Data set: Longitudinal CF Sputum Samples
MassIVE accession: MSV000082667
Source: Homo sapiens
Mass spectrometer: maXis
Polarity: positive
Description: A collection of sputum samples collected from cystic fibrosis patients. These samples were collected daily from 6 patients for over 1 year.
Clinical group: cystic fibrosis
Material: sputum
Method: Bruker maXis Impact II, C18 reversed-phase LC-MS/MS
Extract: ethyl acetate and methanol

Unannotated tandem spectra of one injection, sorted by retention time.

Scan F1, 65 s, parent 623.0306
623.0381 835
559.0297 181
558.0135 464
540.0110 1000
477.9903 276
475.9968 222
455.9860 276
413.9767 232
394.9578 184
393.9738 346

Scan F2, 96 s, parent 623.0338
623.0273 567
558.0197 262
540.0032 1000
477.9856 352
455.9873 144
393.9697 142
331.9580 248

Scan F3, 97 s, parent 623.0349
623.0381 1000
558.0202 167
540.0063 623
477.9939 338
476.0017 242

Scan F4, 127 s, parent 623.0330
623.0381 661
558.0229 264
540.0039 1000
477.9908 507
393.9707 421

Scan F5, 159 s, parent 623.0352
623.0306 591
558.0134 453
540.0066 1000
477.9919 818
476.0016 283
455.9937 478
413.9702 348

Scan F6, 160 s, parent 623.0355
623.0406 1000
558.0193 307
540.0063 834
477.9941 476
475.9962 216
455.9829 294
331.9542 247

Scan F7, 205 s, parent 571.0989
345.0008 35
326.9904 23
303.0706 57
302.0760 154
301.0734 1000
295.1548 26
295.1161 46
293.0132 170
279.0912 53

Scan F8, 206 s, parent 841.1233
605.0754 62
597.0175 66
587.0637 70
581.0023 24
579.0050 69
303.0716 54
302.0756 136
301.0732 1000
295.0122 52
294.0176 56
293.0143 445
280.0933 42
279.0911 331
204.0429 44
186.0322 31
156.0103 35

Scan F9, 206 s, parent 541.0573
273.0280 63
272.0343 141
271.0327 698
158.0055 34
157.0135 55
156.0089 1000
116.0251 28
108.0405 82

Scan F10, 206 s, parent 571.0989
345.0023 21
308.9770 26
303.0725 52
302.0760 141
301.0736 1000
295.1130 34
295.0124 21
294.0168 28
293.0149 133
279.0914 70
226.0242 25

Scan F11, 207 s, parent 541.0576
345.0002 21
301.0752 57
273.0261 80
272.0345 65
271.0321 700
158.0062 51
157.0140 92
156.0093 1000
116.0228 38
108.0410 101

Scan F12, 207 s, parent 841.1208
605.0756 29
597.0203 22
587.0632 27
579.0024 43
303.0714 59
302.0752 106
301.0740 1000
295.0109 36
294.0179 52
293.0149 409
280.0919 22
279.0919 135
204.0428 21

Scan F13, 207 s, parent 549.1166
281.0889 40
280.0948 146
279.0912 1000
204.0432 123
186.0321 77
156.0091 88
124.0837 80
108.0403 22

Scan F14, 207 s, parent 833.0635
597.0208 43
579.0033 66
301.0785 36
295.0098 87
294.0170 143
293.0144 1000
279.0922 160
204.0416 34
156.0082 53

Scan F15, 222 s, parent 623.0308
623.0330 987
558.0231 424
540.0107 1000
520.0071 321
477.9911 518
457.9871 286
455.9849 290
415.9816 362
393.9718 308
339.1413 362
337.1647 263
289.9409 259
156.0103 263

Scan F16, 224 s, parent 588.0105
378.9976 30
376.9994 73
360.9899 33
359.9928 21
358.9898 115
342.9736 26
340.9804 64
322.9707 48
309.0003 104
308.0063 86
307.0033 1000
287.0197 59
285.0204 137
157.0126 24
156.0093 287
108.0423 64

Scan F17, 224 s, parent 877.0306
626.9924 46
624.9961 42
608.9772 24
606.9847 27
310.0067 37
308.9997 350
308.0062 137
307.0035 1000
287.0193 68
285.0199 98
156.0079 70

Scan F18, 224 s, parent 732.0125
628.9860 104
627.9945 65
626.9890 285
625.9942 67
624.9937 316
608.9734 112
607.9903 91
606.9817 215
531.9324 48
378.9961 120
376.9997 204
360.9861 140
359.9912 60
358.9891 497
342.9734 96
340.9762 201
324.9724 82
323.0069 54
322.9672 165
313.9957 79
313.0005 127
288.0243 39
287.0179 374
286.0263 128
285.0208 945
157.0158 66
156.0086 1000
108.0419 121

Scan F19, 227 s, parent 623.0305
623.0383 1000
558.0242 430
540.0052 947
477.9953 455
393.9902 217
391.9756 199

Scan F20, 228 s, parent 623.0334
623.0299 804
558.0114 289
540.0038 1000
477.9945 307
455.9872 223
393.9714 279

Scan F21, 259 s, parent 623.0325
623.0284 924
558.0160 407
540.0088 1000
477.9938 555
475.9931 377
457.9900 215
455.9923 242
415.9750 272
413.9948 287
393.9708 351
351.9681 215

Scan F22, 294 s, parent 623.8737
622.0294 1000
540.0053 199
477.9923 67
393.9692 78
351.9618 51

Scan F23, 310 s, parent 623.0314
540.0043 1000
477.9793 148
455.9895 166
415.9726 171
413.9790 182
209.0788 166

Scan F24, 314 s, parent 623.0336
623.0323 948
558.0142 394
540.0023 1000
477.9913 524
475.9918 345
415.9660 248
323.1411 215

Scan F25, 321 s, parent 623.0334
623.0267 1000
558.0107 321
540.0103 835
477.9879 607
475.9872 295
455.9953 460
393.9821 308
89.0565 411

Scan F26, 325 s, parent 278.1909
278.1906 773
234.1354 207
233.1322 1000
219.1116 67
218.1084 365
207.1161 40
206.1038 52
205.1001 284
204.0919 131
203.0844 58
193.0998 95
192.0897 115
191.0844 509
180.0878 31
179.0838 168
178.0762 117
156.0863 31
155.0836 228
141.0674 45
129.0669 111
118.0700 46
117.0667 478
115.0512 35
106.0695 47
105.0661 495
92.0538 30
91.0499 375
84.0759 76

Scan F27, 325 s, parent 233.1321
233.1319 1000
231.1130 58
219.1105 72
218.1072 406
217.0976 54
206.1066 46
205.0999 224
204.0927 185
203.0847 105
192.0892 73
191.0826 223
190.0757 43
179.0815 71
178.0744 79
155.0831 127
118.0692 57
117.0660 183
106.0708 43
105.0654 199
91.0508 234

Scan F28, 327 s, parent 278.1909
278.1908 788
234.1355 214
233.1323 1000
231.1165 31
219.1114 62
218.1085 350
207.1158 46
206.1034 46
205.1001 287
204.0921 117
203.0848 63
193.0994 90
192.0895 123
191.0843 508
179.0838 185
178.0761 114
156.0864 27
155.0834 226
141.0675 40
129.0667 115
118.0695 44
117.0665 482
115.0509 39
106.0694 44
105.0659 512
92.0534 29
91.0498 381
84.0760 73

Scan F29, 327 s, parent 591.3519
279.1943 206
278.1911 1000
234.1349 43
233.1325 160
117.0650 25
105.0650 31
91.0487 21

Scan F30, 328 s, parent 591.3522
279.1941 193
278.1910 1000
234.1339 27
233.1326 205
218.1104 21
191.0858 27
117.0652 31
105.0655 32
91.0507 23

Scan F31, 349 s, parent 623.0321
623.0322 543
613.3335 164
558.0144 181
541.0065 189
540.0121 460
477.9959 423
415.9715 201
393.9649 265
337.1732 187
221.1399 259
188.1039 173
177.1133 446
146.0917 198
144.0753 161
133.0835 877
124.0753 176
102.0636 332
89.0543 1000
87.0379 568
73.0229 340

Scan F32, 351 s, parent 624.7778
623.0265 171
622.0312 1000
558.0114 58
540.0044 271
477.9926 91
475.9970 62
393.9716 93
369.1857 53
351.9578 62
295.1576 57
265.0995 54
209.0748 75
177.1094 60
166.0858 60
133.0833 127
123.0380 86
102.0637 84
89.0532 98

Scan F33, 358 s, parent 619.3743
558.0190 147
539.9973 165
477.9846 159
353.2222 112
221.1363 177
193.0814 120
177.1087 208
168.1091 134
155.0965 112
146.0920 251
133.0825 890
124.0778 462
123.0380 128
102.0649 768
89.0550 1000
80.0476 379
73.0236 134

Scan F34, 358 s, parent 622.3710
540.0085 839
477.9899 239
221.1435 166
177.1139 314
166.0892 265
146.0937 217
137.0533 193
133.0819 1000
131.0664 153
124.0784 375
102.0629 772
89.0556 917
87.0374 153
80.0502 351
73.0236 215

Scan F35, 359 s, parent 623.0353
623.0333 908
540.0057 1000
479.0027 235
477.9926 383
475.9854 267
393.9661 339
251.0923 418
146.0905 458
133.0839 570
124.0758 510
123.0391 271
102.0623 442
89.0569 355
80.0509 283
73.0228 283

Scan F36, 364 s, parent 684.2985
402.0850 130
386.1874 33
384.0792 130
323.1066 150
322.1052 1000
255.1238 59
137.0528 32

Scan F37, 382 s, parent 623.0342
623.0303 825
558.0229 576
541.0082 332
540.0077 1000
477.9968 345
455.9911 402
331.9499 310
123.0374 297

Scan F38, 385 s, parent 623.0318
623.0321 1000
558.0190 439
540.0085 930
477.9850 510
475.9999 425
341.1636 350
295.1493 290
179.0650 332
123.0399 285

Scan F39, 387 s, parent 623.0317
623.0299 923
540.0108 1000
477.9968 208
337.1199 195
209.0943 198
123.0797 211

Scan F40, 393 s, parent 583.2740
337.1269 191
336.1221 1000
268.0940 109
123.0410 42

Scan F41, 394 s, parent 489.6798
489.6805 40
389.1124 27
388.1081 118
370.0981 68
360.0771 44
344.1164 23
343.1213 111
342.1188 1000
342.0678 37
335.1118 20
334.1156 101
333.1142 887
329.1050 68
328.1029 665
320.1013 47
319.0985 399
316.0855 38
315.0911 31
314.0873 368
305.0824 180
298.0770 20
294.1019 25
276.0916 70
269.1008 106
268.0976 583
258.0797 62
240.0705 40

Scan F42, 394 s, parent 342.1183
340.1298 21
330.0391 25
328.0992 44
319.0976 48
316.0978 24
286.1075 43
276.0899 38
269.1003 195
268.0982 1000
258.0817 21
240.0661 33
212.1056 134

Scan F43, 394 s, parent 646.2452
490.1820 48
489.6800 78
342.1189 146
337.1251 132
336.1222 1000
333.1142 159
328.1035 27
319.0984 24
314.1400 43
269.1006 32
268.0974 184

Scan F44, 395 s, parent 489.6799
489.6794 22
389.1122 31
388.1084 148
378.0883 22
370.0984 98
360.0773 52
343.1218 103
342.1186 1000
342.0673 48
334.1154 102
333.1138 932
329.1061 81
328.1030 791
324.0558 21
320.1002 50
319.0984 522
316.0869 48
315.0903 44
314.0871 472
305.0826 258
298.0762 29
294.1021 29
286.1086 22
276.0916 80
269.1008 122
268.0974 753
258.0804 80
240.0693 59

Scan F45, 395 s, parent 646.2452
490.1812 44
489.6801 71
342.1186 137
337.1250 129
336.1220 1000
333.1140 142
328.1029 22
314.1397 36
269.1009 29
268.0973 152

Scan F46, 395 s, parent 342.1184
342.1205 43
333.1167 42
328.1047 75
319.0998 50
316.0867 56
314.0849 82
298.0723 25
286.1083 34
276.0900 80
270.1027 66
269.0998 241
268.0965 1000
256.0947 34
240.0677 38
212.1066 81
209.0787 33
172.1105 25

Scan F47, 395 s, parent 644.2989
490.1813 67
489.6794 116
343.1210 29
342.1187 330
337.1247 34
336.1220 1000
334.1166 23
333.1137 287
328.1033 71
319.0986 48
314.1397 78
269.1008 64
268.0973 366

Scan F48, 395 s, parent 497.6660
414.0907 60
388.1050 45
387.0753 42
386.0703 196
374.0661 59
371.0821 42
370.0776 188
343.1015 58
342.1143 130
341.0987 505
336.1265 81
333.1126 115
330.0305 53
328.1042 94
327.0825 76
319.0949 82
314.0889 46
269.0936 106
268.0976 1000

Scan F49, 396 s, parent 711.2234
439.1172 32
418.1082 43
417.1043 175
416.1031 834
401.0935 21
400.0923 29
399.0939 196
398.0932 1000
388.0712 37
370.0646 42
346.0995 34
338.1277 26
337.1226 85
336.1227 475
316.0835 26
268.0958 31

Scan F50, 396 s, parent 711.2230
417.1102 130
416.1031 797
400.0963 34
399.0954 176
398.0921 830
397.1820 28
388.0742 50
370.0554 59
360.0787 32
338.1297 44
337.1264 148
336.1225 1000
316.0822 37
209.0779 27

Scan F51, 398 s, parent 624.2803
622.4101 51
622.0284 1000
621.4166 93
558.0212 57
540.0118 137
477.9870 116
415.9876 51
413.9816 59
351.1722 55
337.1272 224
336.1211 613
193.0784 57
177.0874 68
123.0394 114
